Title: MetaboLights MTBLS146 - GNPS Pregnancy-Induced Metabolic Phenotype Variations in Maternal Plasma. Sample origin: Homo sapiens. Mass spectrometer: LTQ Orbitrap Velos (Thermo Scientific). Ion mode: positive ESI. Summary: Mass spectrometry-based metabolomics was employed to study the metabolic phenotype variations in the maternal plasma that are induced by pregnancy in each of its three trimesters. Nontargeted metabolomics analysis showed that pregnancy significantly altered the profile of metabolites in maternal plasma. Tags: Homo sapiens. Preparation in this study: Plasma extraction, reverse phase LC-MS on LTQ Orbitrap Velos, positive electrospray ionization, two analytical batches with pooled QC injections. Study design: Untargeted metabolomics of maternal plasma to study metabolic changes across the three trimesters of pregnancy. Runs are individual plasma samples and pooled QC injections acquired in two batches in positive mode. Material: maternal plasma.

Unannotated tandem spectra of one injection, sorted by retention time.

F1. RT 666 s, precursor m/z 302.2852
MZ Height
103.1150 121
104.0968 299
131.1291 223
132.1089 842
158.1867 101
173.1704 136
176.1771 90
183.1884 226
201.1393 999
202.1680 389
228.2778 92
246.3062 182
284.3032 204
285.2650 658

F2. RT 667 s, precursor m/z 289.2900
MZ Height
138.9615 193
184.1758 161
189.1614 353
201.0822 424
207.1425 226
213.2354 198
231.2845 368
233.2142 178
243.2876 917
246.2594 291
257.2306 999
258.1806 541
259.1805 271
274.7715 247

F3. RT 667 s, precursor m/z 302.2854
MZ Height
103.0993 116
104.0653 272
131.0613 195
132.0865 824
150.0732 71
158.1255 121
173.1241 131
176.1569 100
183.1066 190
201.1602 999
202.1350 440
228.2002 91
246.2506 156
285.2439 547

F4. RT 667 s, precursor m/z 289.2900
MZ Height
89.1252 50
102.1419 201
106.1298 999
107.1354 117

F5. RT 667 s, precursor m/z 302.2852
MZ Height
103.0971 101
104.0998 282
131.1009 173
132.1343 768
158.1313 117
173.1466 124
176.1608 91
183.1740 198
201.1498 999
202.1671 396
228.2712 83
246.2711 163
284.3347 127
285.2627 439

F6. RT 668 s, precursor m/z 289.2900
MZ Height
107.1243 999
242.2934 44
257.0803 72

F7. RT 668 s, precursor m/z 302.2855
MZ Height
103.1167 109
104.0892 320
131.0846 198
132.0985 877
158.1633 117
173.1493 129
176.1444 81
183.1691 240
201.1462 999
202.1750 468
228.2196 87
246.2676 203
284.3518 179
285.2437 459

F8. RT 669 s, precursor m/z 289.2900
MZ Height
107.1429 999
226.2757 599
243.0874 68
245.1948 368
253.2692 65
257.0905 108

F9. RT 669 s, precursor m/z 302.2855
MZ Height
103.0967 113
104.0803 301
131.0851 196
132.0938 896
158.1219 105
173.1211 152
176.1336 123
183.1363 205
201.1508 999
202.1442 411
228.2578 98
246.2603 151
284.3498 141
285.2053 447

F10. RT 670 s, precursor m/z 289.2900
MZ Height
106.1239 999
107.0993 65
271.3390 277

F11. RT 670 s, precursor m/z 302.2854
MZ Height
103.0960 127
104.0617 321
131.1064 221
132.0855 850
150.1125 69
158.1384 130
173.1454 127
176.1578 111
183.1392 238
201.1445 999
202.1477 411
228.2535 86
246.2869 166
285.2370 404

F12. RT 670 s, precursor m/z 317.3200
MZ Height
102.1881 66
106.1576 460
272.4241 69
298.4554 999

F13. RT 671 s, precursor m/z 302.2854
MZ Height
103.1237 107
104.1046 302
131.1484 182
132.1460 802
150.1288 60
158.1605 122
173.1676 110
176.1674 71
183.1676 190
201.1507 999
202.1569 438
228.2776 80
246.3000 176
285.2839 288

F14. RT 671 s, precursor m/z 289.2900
MZ Height
88.1146 448
106.1301 999
107.1265 70

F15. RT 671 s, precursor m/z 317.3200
MZ Height
102.2047 74
106.1317 492
272.4240 67
298.4455 999
299.1017 64

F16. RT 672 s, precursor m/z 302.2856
MZ Height
103.1179 110
104.1029 297
131.1136 203
132.0937 862
150.1010 64
158.1742 116
173.1295 128
176.1199 89
183.1122 217
201.1704 999
202.1548 414
228.2404 86
246.2792 170
285.2398 292

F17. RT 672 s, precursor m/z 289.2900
MZ Height
89.1093 999
109.0714 49
215.1909 45
217.1166 59
229.2847 123
257.1029 247
261.0121 45

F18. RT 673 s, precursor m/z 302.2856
MZ Height
103.1305 119
104.1140 309
131.1405 206
132.1243 919
150.1417 71
155.1530 53
158.1465 118
173.1805 132
176.1685 89
183.1611 211
201.1646 999
202.1563 419
246.2774 159
285.2566 264

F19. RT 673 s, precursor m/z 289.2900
MZ Height
88.1163 471
106.1252 999

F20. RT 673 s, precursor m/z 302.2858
MZ Height
103.0999 115
104.1085 291
131.1279 214
132.0972 890
150.1304 69
158.1110 130
173.1713 145
176.1736 93
183.1410 220
201.1536 999
202.1521 456
228.2188 106
246.2666 163
285.2628 247

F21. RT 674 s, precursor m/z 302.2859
MZ Height
103.1303 126
104.1200 301
131.1380 216
132.1190 909
150.1462 76
158.1571 128
173.1457 139
176.1711 103
183.1635 227
201.1562 999
202.1594 461
228.2359 86
246.2953 159
285.2934 214

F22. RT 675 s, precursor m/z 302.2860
MZ Height
104.0931 310
131.1365 219
132.1051 869
150.1278 72
155.1424 57
158.1494 114
173.1396 135
176.1497 88
183.1685 237
201.1564 999
202.1382 385
228.2471 90
246.2644 154
285.2513 176

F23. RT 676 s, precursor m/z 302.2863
MZ Height
103.0900 120
104.1069 309
131.1289 219
132.1097 939
158.1628 122
173.1418 134
176.1567 83
183.1454 221
201.1438 999
202.1304 386
228.2747 87
246.2398 170
284.3270 86
285.2389 143

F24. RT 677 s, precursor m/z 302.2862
MZ Height
103.1063 130
104.1137 353
131.1530 241
132.1264 966
150.1271 68
158.1615 153
173.1529 137
176.1906 94
183.1440 247
201.1927 999
202.1596 433
228.2581 83
246.2806 184
285.3248 127

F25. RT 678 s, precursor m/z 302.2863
MZ Height
103.1248 145
104.1059 331
131.1260 242
132.1242 999
150.1051 80
158.1535 140
173.1474 144
176.1656 99
183.1476 221
201.1399 982
202.1580 415
228.2331 88
246.3105 155
285.2335 105

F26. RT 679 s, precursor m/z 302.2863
MZ Height
103.1321 155
104.1093 350
131.1284 277
132.1025 999
150.1233 89
158.1651 155
173.1529 135
176.1743 117
183.1738 222
201.1719 908
202.1506 405
228.2355 97
246.2995 174
285.2790 63

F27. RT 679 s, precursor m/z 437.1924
MZ Height
303.2681 999
304.2213 44
377.3929 43
407.2752 108
419.3798 46

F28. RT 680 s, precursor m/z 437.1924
MZ Height
303.1984 999
377.2299 44
407.2607 113
419.3491 66

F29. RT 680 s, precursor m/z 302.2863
MZ Height
103.1161 135
104.1111 356
131.1102 245
132.1314 999
150.1204 79
158.1940 164
173.1396 119
176.1949 99
183.1482 178
201.1725 780
202.1736 373
228.2464 74
246.2661 130
284.3475 92

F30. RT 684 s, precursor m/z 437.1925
MZ Height
303.1961 999
304.1208 52
377.3539 44
405.3538 67
407.2391 103
419.2887 95
